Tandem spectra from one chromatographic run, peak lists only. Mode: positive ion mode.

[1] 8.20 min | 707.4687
87.048,0.02
99.085,0.01
103.045,0.01
108.091,0.03
115.080,0.01
117.094,0.03
131.074,0.01
133.089,0.01
137.110,0.01
157.110,0.01
157.125,0.01
175.136,0.03
184.077,0.04
186.124,0.01
233.176,0.01
291.218,0.01
389.251,0.02
405.207,0.01
429.287,0.01
447.293,0.01
463.252,0.02
505.329,0.01
579.346,0.01
637.376,0.01
678.458,0.02
678.971,0.01
695.421,0.01
707.458,1.00

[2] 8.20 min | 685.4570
87.050,0.64
99.086,0.36
101.102,0.20
103.044,0.40
108.091,1.00
115.080,0.46
117.095,0.98
137.108,0.22
157.125,0.78
166.130,0.22
175.137,0.83
215.147,0.16
233.179,0.21
291.215,0.30
313.204,0.30
331.211,0.22
343.169,0.17
361.192,0.21
389.256,0.34
419.227,0.36
447.290,0.36
477.276,0.42
505.350,0.19
593.349,0.31
594.357,0.24
651.397,0.31
656.445,0.68
656.946,0.26

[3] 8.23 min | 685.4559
87.048,0.01
99.086,0.01
103.044,0.01
108.091,0.01
115.079,0.02
117.095,0.04
137.111,0.01
147.069,0.01
157.108,0.01
157.124,0.01
166.131,0.01
175.136,0.02
177.115,0.01
226.030,0.01
233.180,0.01
313.202,0.01
361.183,0.01
389.250,0.02
447.292,0.01
478.264,0.01
505.328,0.01
535.313,0.01
593.355,0.01
651.392,0.01
656.444,0.02
656.944,0.01
683.449,0.01
685.446,1.00

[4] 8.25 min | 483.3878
321.277,0.09
451.361,0.02
453.370,0.04
480.279,0.03
481.278,0.02
481.366,0.45
483.382,1.00

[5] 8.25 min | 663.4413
87.047,0.01
99.085,0.01
103.044,0.02
108.090,0.02
117.092,0.03
157.107,0.01
157.123,0.01
175.136,0.02
313.199,0.01
389.255,0.01
607.368,0.01
634.419,0.02
660.428,0.01
661.460,0.02
663.431,1.00

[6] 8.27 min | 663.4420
87.049,0.75
103.044,0.60
108.090,0.72
115.079,0.49
117.094,0.88
157.105,0.66
175.135,0.63
375.202,0.53
447.299,0.48
463.284,0.52
601.400,0.65
634.426,0.53
634.928,0.57
635.445,0.58
660.438,1.00
660.761,0.53
661.413,0.52
661.461,0.79

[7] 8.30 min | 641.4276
108.090,0.02
115.080,0.01
117.058,0.01
117.096,0.02
133.089,0.01
175.133,0.02
331.172,0.01
389.214,0.01
447.266,0.01
505.303,0.01
581.389,0.02
581.716,0.01
586.054,0.01
612.411,0.04
612.917,0.04
613.419,0.01
641.419,1.00

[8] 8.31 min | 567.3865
87.050,0.79
99.084,0.56
117.096,0.67
135.122,0.44
175.137,1.00
300.292,0.50
331.212,0.43

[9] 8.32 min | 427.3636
109.106,0.06
137.098,0.04
149.099,0.14
160.125,0.05
163.116,0.14
165.095,1.00
166.098,0.14
175.115,0.07
177.095,0.16
189.097,0.06
189.130,0.04
191.111,0.11
203.110,0.09
205.127,0.20
206.125,0.05
219.140,0.06
247.099,0.04

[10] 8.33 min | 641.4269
117.095,0.02
133.090,0.02
175.139,0.02
389.212,0.02
447.252,0.01
485.360,0.02
612.413,0.01
612.919,0.02
641.420,1.00

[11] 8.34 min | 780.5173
87.049,0.02
99.085,0.02
103.044,0.01
115.079,0.02
117.095,0.09
131.073,0.01
133.091,0.01
137.112,0.02
157.108,0.02
175.136,0.04
186.127,0.01
233.178,0.02
291.220,0.01
313.202,0.01
331.216,0.01
349.262,0.01
389.256,0.02
435.220,0.01
447.287,0.01
464.284,0.01
485.365,0.01
551.304,0.01
609.350,0.01
621.418,0.01
667.388,0.01
725.431,0.01
751.505,0.01
780.506,1.00

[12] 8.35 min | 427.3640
137.100,0.06
149.099,0.08
163.116,0.06
165.095,1.00
166.098,0.10
175.116,0.06
177.094,0.13
189.095,0.04
191.110,0.14
203.111,0.08
205.126,0.13
219.141,0.06

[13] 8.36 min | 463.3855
149.100,0.16
163.116,0.08
165.095,1.00
166.099,0.12
177.095,0.12
189.095,0.05
191.110,0.09
203.110,0.09
205.126,0.20
217.124,0.05
219.141,0.07
231.142,0.10
427.359,0.21
428.363,0.05

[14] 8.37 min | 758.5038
87.048,0.29
99.084,0.18
103.043,0.26
108.091,0.44
115.080,0.16
117.095,1.00
131.074,0.27
133.089,0.19
137.111,0.30
157.106,0.16
157.128,0.35
175.137,0.75
186.129,0.32
233.178,0.50
313.204,0.20
331.215,0.17
333.153,0.15
389.256,0.26
391.196,0.21
447.290,0.28
449.244,0.22
485.362,0.25
591.450,0.23
623.363,0.31
681.412,0.19
682.417,0.21
711.453,0.24
739.441,0.25

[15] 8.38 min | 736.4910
87.049,0.46
99.084,0.24
103.045,0.16
108.091,0.47
115.080,0.31
117.095,1.00
131.074,0.25
157.108,0.16
157.126,0.26
175.136,0.93
186.128,0.26
215.152,0.16
233.179,0.35
313.203,0.18
331.213,0.29
380.252,0.24
389.255,0.19
405.209,0.32
438.289,0.17
448.303,0.15
463.248,0.14
496.334,0.16
505.336,0.14
563.379,0.15
579.337,0.16
696.419,0.16
707.481,0.31
707.977,0.23

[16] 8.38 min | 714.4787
87.050,0.79
99.085,0.59
103.044,0.26
108.091,0.93
115.080,0.52
117.095,0.93
131.075,0.21
133.091,0.51
135.106,0.21
137.111,0.56
147.067,0.27
157.111,0.27
157.127,0.74
163.099,0.27
166.096,0.23
166.131,0.23
175.136,1.00
177.116,0.36
186.133,0.23
205.110,0.29
233.175,0.57
306.284,0.42
361.194,0.26
419.226,0.44
447.292,0.23
535.308,0.24
593.352,0.48
651.396,0.50

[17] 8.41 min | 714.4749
87.049,0.01
99.086,0.01
101.100,0.01
103.044,0.01
108.090,0.02
115.078,0.01
117.096,0.02
137.112,0.01
157.106,0.01
157.128,0.02
175.139,0.02
186.131,0.01
233.179,0.02
291.222,0.01
306.284,0.01
331.215,0.01
361.188,0.02
371.242,0.01
447.299,0.01
535.311,0.01
563.388,0.01
593.353,0.01
651.401,0.01
685.464,0.02
685.956,0.01
709.432,0.01
710.453,0.01
714.468,1.00

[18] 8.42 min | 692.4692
87.047,0.23
99.086,0.26
103.044,0.33
108.090,0.73
115.081,0.20
117.095,1.00
137.111,0.14
157.127,0.33
166.134,0.21
175.137,0.52
184.075,0.22
215.148,0.14
233.177,0.26
317.159,0.20
331.218,0.15
389.248,0.16
433.248,0.14
447.287,0.13
491.284,0.26
663.451,0.26
663.949,0.17
665.410,0.14
689.434,0.21

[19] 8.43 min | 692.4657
87.049,0.32
99.085,0.24
103.043,0.30
108.092,0.50
117.095,1.00
157.125,0.31
161.125,0.16
166.131,0.17
175.135,0.68
184.077,0.23
233.178,0.30
375.195,0.18
389.253,0.18
433.244,0.17
447.288,0.17
549.315,0.21
607.360,0.33
631.082,0.21
635.426,0.22
663.451,0.41
663.961,0.33
664.450,0.15
689.414,0.18
689.455,0.22

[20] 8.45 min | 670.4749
87.049,0.47
99.086,0.26
108.091,0.75
115.079,0.36
117.095,1.00
131.076,0.33
133.088,0.39
157.128,0.44
175.134,0.93
367.271,0.26
389.237,0.33
447.264,0.29
634.936,0.33
667.492,0.51

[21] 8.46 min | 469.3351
187.041,1.00
188.044,0.07
205.053,0.10
469.330,0.28

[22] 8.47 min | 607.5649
95.089,0.05
109.106,0.09
121.107,0.04
123.121,0.07
135.121,0.14
137.138,0.07
147.122,0.04
149.137,0.14
151.152,0.06
163.152,0.11
175.151,0.07
179.184,0.07
189.168,0.12
191.182,0.07
203.183,0.14
205.199,0.15
215.182,0.07
217.197,0.12
219.215,0.05
243.215,0.12
257.230,0.10
259.246,0.08
285.261,0.15
287.274,0.06
313.294,0.04
369.355,1.00
370.357,0.30
371.362,0.06

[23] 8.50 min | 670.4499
87.050,0.01
117.059,0.02
117.095,0.04
132.105,0.03
157.111,0.01
175.137,0.03
233.180,0.02
313.206,0.01
389.216,0.02
389.253,0.01
447.264,0.02
505.299,0.02
584.374,0.01
610.091,0.01
610.402,0.01
610.758,0.01
621.387,0.01
641.435,0.04
641.942,0.03
642.434,0.01
667.417,0.01
670.440,1.00

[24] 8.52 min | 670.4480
117.094,0.02
132.107,0.02
157.126,0.01
175.139,0.03
233.177,0.01
331.211,0.01
389.232,0.01
447.253,0.01
447.288,0.01
610.068,0.03
610.405,0.02
610.740,0.02
641.437,0.03
641.931,0.03
642.433,0.01
670.440,1.00

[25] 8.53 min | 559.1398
73.053,0.11
89.066,0.07
99.083,0.06
117.094,0.13
175.138,0.07
223.067,0.38
224.065,0.17
225.064,0.30
226.047,0.13
227.043,0.25
267.003,0.07
283.050,0.10
285.010,0.14
287.009,0.17
299.065,0.21
300.064,0.17
301.067,0.24
355.072,0.20
356.076,0.24
357.071,0.50
358.072,0.29
361.028,0.08
389.246,0.08
393.213,0.14
451.254,0.07
505.329,0.08
557.030,0.07
557.365,1.00

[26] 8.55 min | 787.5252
87.048,0.04
99.086,0.03
103.044,0.01
108.091,0.03
115.079,0.02
117.095,0.05
133.089,0.01
137.110,0.01
157.111,0.02
157.125,0.03
175.136,0.04
176.137,0.01
186.127,0.02
215.171,0.01
233.177,0.03
313.199,0.01
389.252,0.02
390.258,0.01
391.192,0.01
447.298,0.02
505.331,0.01
563.375,0.01
565.317,0.01
623.363,0.01
681.418,0.01
739.448,0.01
740.437,0.01
787.515,1.00

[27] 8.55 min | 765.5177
87.050,0.37
99.086,0.25
108.091,0.78
115.081,0.29
117.096,0.91
133.090,0.19
137.109,0.43
157.126,0.65
165.089,0.14
175.137,1.00
186.129,0.30
215.172,0.14
233.179,0.46
234.181,0.15
291.217,0.18
331.218,0.19
389.249,0.17
405.205,0.13
447.297,0.21
545.373,0.15
579.330,0.13
637.371,0.18
695.428,0.15
736.503,0.13
753.456,0.20
763.013,0.14
763.522,0.16
763.753,0.13

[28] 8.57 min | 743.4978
87.049,0.02
99.085,0.03
103.045,0.01
108.091,0.03
115.080,0.03
117.095,0.04
133.090,0.01
137.112,0.01
157.108,0.01
157.127,0.02
163.102,0.01
166.132,0.01
175.137,0.05
186.128,0.02
233.176,0.03
291.218,0.01
313.201,0.01
389.256,0.02
447.295,0.01
467.318,0.01
505.337,0.01
535.311,0.01
593.348,0.01
709.442,0.02
714.489,0.01
715.490,0.01
737.503,0.01
743.487,1.00

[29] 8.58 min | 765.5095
79.072,0.01
81.034,0.01
87.049,0.01
99.085,0.02
108.093,0.02
115.080,0.02
117.096,0.05
137.111,0.02
157.107,0.01
157.125,0.02
166.092,0.01
175.138,0.04
186.128,0.02
233.178,0.03
291.219,0.01
313.203,0.02
347.169,0.02
389.255,0.02
447.295,0.02
521.302,0.02
579.338,0.02
638.390,0.02
667.409,0.01
695.430,0.01
728.505,0.01
762.142,0.01
763.546,0.01
765.501,1.00

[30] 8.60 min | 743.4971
87.049,0.01
99.086,0.01
103.045,0.01
108.091,0.03
117.095,0.04
137.111,0.01
157.106,0.01
175.136,0.03
233.174,0.02
291.220,0.01
306.283,0.01
313.197,0.01
331.211,0.01
389.252,0.02
390.257,0.01
419.227,0.01
447.292,0.01
477.270,0.01
506.342,0.01
563.381,0.01
621.434,0.01
651.402,0.01
679.458,0.01
683.455,0.01
710.437,0.01
714.487,0.02
741.470,0.01
743.487,1.00

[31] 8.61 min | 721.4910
87.050,0.58
99.087,0.50
103.042,0.49
108.090,0.94
115.081,0.66
117.096,0.93
137.111,0.58
157.125,0.53
166.132,0.26
175.136,1.00
177.115,0.42
186.131,0.22
233.178,0.58
317.161,0.22
367.268,0.30
371.241,0.25
375.202,0.25
447.300,0.37
491.288,0.21
549.325,0.23
664.767,0.20
692.975,0.31
718.123,0.34
718.236,0.29
718.468,0.28
718.793,0.38
719.476,0.23
719.534,0.41

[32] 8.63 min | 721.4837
81.037,0.19
87.049,0.37
99.083,0.27
115.080,0.33
117.097,1.00
137.111,0.25
157.108,0.27
157.125,0.50
161.088,0.19
166.101,0.23
175.137,0.65
233.180,0.43
291.220,0.22
313.201,0.31
375.207,0.21
389.253,0.21
405.246,0.21
447.293,0.22
659.444,0.21
665.388,0.26
692.471,0.28
718.472,0.61
718.787,0.26
719.116,0.24
719.432,0.21
719.521,0.27

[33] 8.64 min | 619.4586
87.049,0.31
99.085,0.19
108.089,0.15
115.080,0.19
117.095,0.33
157.128,0.17
175.138,0.35
233.179,0.16
331.208,0.11
389.250,0.13
393.970,0.18
416.968,0.11
447.295,0.13
455.994,0.22
476.000,0.25
477.995,0.29
491.299,0.11
505.331,0.16
525.289,0.14
540.005,1.00
541.010,0.13
558.022,0.37
563.371,0.11
578.345,0.11
583.331,0.13
597.334,0.12
617.425,0.31

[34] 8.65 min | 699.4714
87.048,0.36
99.085,0.52
115.077,0.34
117.059,0.29
117.096,1.00
133.092,0.29
157.112,0.21
157.124,0.30
158.126,0.19
175.137,0.53
184.077,0.33
186.127,0.20
306.286,0.82
389.251,0.21
393.208,0.20
447.284,0.20
623.408,0.19
639.422,0.44
639.760,0.36
644.432,0.22
670.459,0.29
670.970,0.20
679.432,0.19
696.229,0.21
696.443,0.32
697.086,0.57
697.425,0.60
697.748,0.34

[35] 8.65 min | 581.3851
59.057,0.77
87.052,0.40
99.087,0.43
115.077,0.73
117.095,1.00
118.101,0.44
133.091,0.42
157.124,0.51
175.138,0.42
313.202,0.56
331.209,0.51
389.259,0.40
397.366,0.81
407.193,0.52
447.292,0.64
563.377,0.41
578.286,0.44
579.380,0.52

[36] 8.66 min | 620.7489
87.049,0.43
99.086,0.17
108.089,0.31
115.081,0.12
117.096,0.40
157.127,0.25
175.136,0.18
233.179,0.14
313.199,0.15
371.244,0.14
375.202,0.11
389.257,0.21
393.969,0.32
413.975,0.23
415.975,0.24
455.989,0.12
476.000,0.11
477.987,0.31
505.332,0.14
513.318,0.13
525.285,0.14
539.301,0.12
540.009,1.00
541.019,0.15
558.013,0.47
618.052,0.12
618.381,0.12
618.725,0.13

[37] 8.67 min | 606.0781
87.050,0.66
89.065,0.51
115.079,0.34
117.097,0.52
118.096,0.31
133.091,0.59
144.080,0.48
175.136,1.00
313.201,0.43
331.211,0.44
389.252,0.76
404.237,0.33
437.243,0.57
447.292,0.63
505.335,0.53
520.328,0.34
539.295,0.57
549.345,0.30
551.707,0.43
563.383,0.41
597.347,0.50
603.383,0.76
603.725,0.39
604.358,0.44
604.398,0.48

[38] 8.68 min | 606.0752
87.048,0.80
99.086,0.45
115.078,0.50
117.094,1.00
133.091,0.53
175.136,0.66
177.116,0.37
233.176,0.30
313.198,0.54
331.208,0.41
371.241,0.32
389.256,0.66
404.248,0.40
437.234,0.42
445.293,0.36
447.288,0.56
481.261,0.55
505.343,0.48
539.305,0.29
553.325,0.39
563.374,0.33
597.343,0.50
603.403,0.57
604.052,0.31
604.382,0.83

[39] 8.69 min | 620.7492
87.049,0.13
99.084,0.13
117.096,0.13
175.140,0.19
210.122,0.08
233.183,0.09
289.947,0.09
319.228,0.19
321.244,0.19
331.953,0.11
353.965,0.08
393.972,0.14
413.979,0.09
415.976,0.17
455.985,0.20
475.993,0.19
477.990,0.35
540.008,1.00
558.014,0.23
571.358,0.09
617.426,0.10
618.474,0.09

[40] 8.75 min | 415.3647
151.080,1.00
152.083,0.14
177.095,0.05
191.111,0.14
205.124,0.05
219.104,0.07

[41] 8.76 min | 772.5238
59.056,0.17
87.051,0.32
99.085,0.40
103.043,0.19
108.090,0.75
115.079,0.35
117.095,1.00
133.089,0.14
137.112,0.36
147.069,0.16
157.126,0.68
166.132,0.14
175.135,0.68
186.128,0.23
215.151,0.18
233.178,0.44
331.211,0.16
361.185,0.20
367.271,0.14
389.261,0.24
419.222,0.19
447.293,0.33
477.267,0.16
563.384,0.15
651.394,0.16
651.427,0.16
709.439,0.18
767.470,0.25

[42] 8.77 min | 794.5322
87.051,0.03
99.085,0.04
101.100,0.02
103.042,0.02
108.092,0.05
117.095,0.11
133.092,0.04
147.103,0.02
151.097,0.02
157.107,0.03
157.125,0.04
175.136,0.09
186.130,0.02
233.179,0.04
291.217,0.02
331.206,0.02
389.254,0.06
405.213,0.02
447.295,0.03
505.338,0.04
695.446,0.02
783.502,0.02
790.843,0.02
791.162,0.02
791.517,0.02
794.522,1.00

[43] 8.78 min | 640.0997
87.049,0.29
89.064,0.50
103.043,0.27
108.091,0.28
115.079,0.51
117.095,1.00
133.091,0.51
137.111,0.31
157.128,0.35
175.137,0.58
177.118,0.57
233.181,0.42
331.205,0.30
346.177,0.30
389.253,0.51
447.295,0.61
462.267,0.25
495.245,0.27
505.328,0.33
561.373,0.24
580.731,0.40
609.404,0.26
616.056,0.30
621.406,0.32
637.396,0.60
637.733,0.52
638.395,0.50

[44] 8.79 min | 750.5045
87.050,0.02
99.085,0.01
103.046,0.02
108.091,0.02
115.079,0.02
117.096,0.06
157.109,0.02
157.126,0.02
161.084,0.01
175.136,0.02
233.179,0.02
375.206,0.01
433.243,0.02
434.239,0.01
447.295,0.03
491.286,0.01
549.326,0.01
563.379,0.01
607.364,0.01
665.410,0.01
688.473,0.01
721.496,0.01
747.488,0.16
747.822,0.21
748.151,0.18
748.492,0.07
748.826,0.02
750.495,1.00

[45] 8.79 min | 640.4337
87.049,0.58
89.063,0.33
99.084,0.43
103.078,0.28
117.096,1.00
133.090,0.80
137.111,0.33
144.081,0.48
157.126,0.30
175.136,0.43
177.119,0.53
233.179,0.28
313.200,0.40
371.247,0.36
389.258,0.55
433.247,0.61
462.260,0.39
505.335,0.42
563.380,0.31
580.728,0.29
607.873,0.31
637.398,0.65
637.731,0.66
638.070,0.31
638.388,0.72
638.720,0.65

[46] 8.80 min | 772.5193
87.049,0.37
99.086,0.21
108.092,0.36
115.079,0.20
117.095,0.94
157.107,0.24
157.125,0.38
175.136,1.00
186.130,0.20
233.182,0.46
291.218,0.34
389.252,0.40
419.231,0.23
447.292,0.24
505.324,0.18
717.481,0.20
718.138,0.52
718.466,0.53
718.811,0.42
719.136,0.20
743.502,0.23

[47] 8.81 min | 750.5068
87.049,0.02
108.090,0.02
115.080,0.02
117.094,0.04
157.109,0.02
175.138,0.03
215.149,0.01
233.181,0.02
234.181,0.01
375.202,0.01
389.254,0.02
447.292,0.03
563.385,0.01
666.416,0.01
688.456,0.02
688.798,0.03
693.438,0.02
693.786,0.02
695.467,0.01
723.443,0.01
732.810,0.02
747.140,0.01
747.488,0.14
747.818,0.19
748.155,0.17
748.488,0.08
748.824,0.02
750.496,1.00

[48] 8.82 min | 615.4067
87.048,0.30
89.066,0.25
99.083,0.58
108.089,0.22
115.080,0.44
117.095,1.00
133.089,0.45
157.127,0.26
175.138,0.23
176.141,0.21
190.010,0.31
313.191,0.25
331.210,0.21
371.239,0.21
389.253,0.57
407.189,0.23
447.293,0.52
465.222,0.32
505.331,0.33
563.387,0.25
611.739,0.31
612.052,0.29
612.387,0.70
613.453,0.22

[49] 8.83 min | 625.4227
117.095,0.06
389.255,0.05
447.291,0.04
475.987,0.04
477.989,0.05
540.004,0.14
558.018,0.05
622.030,1.00
623.033,0.27

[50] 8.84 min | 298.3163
102.096,0.11
116.112,0.03
130.127,0.02
256.265,0.09
257.272,0.03
298.313,1.00

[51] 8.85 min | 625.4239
117.095,0.07
133.090,0.04
313.203,0.04
477.989,0.06
505.336,0.04
540.003,0.11
558.013,0.05
622.031,1.00
623.035,0.22

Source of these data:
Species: Mus musculus
MS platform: impact
Infection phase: pre
Treatment: Trypanosoma cruzi infection (CL+Luc)
Extract: 50% methanol
Method: LC-MS C18 positive ESI, maXis Impact
Latitude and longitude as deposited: 32.84 N, 117.26 W
Material: feces
Health: Chagas disease (infected)
Time: day 0 post-infection
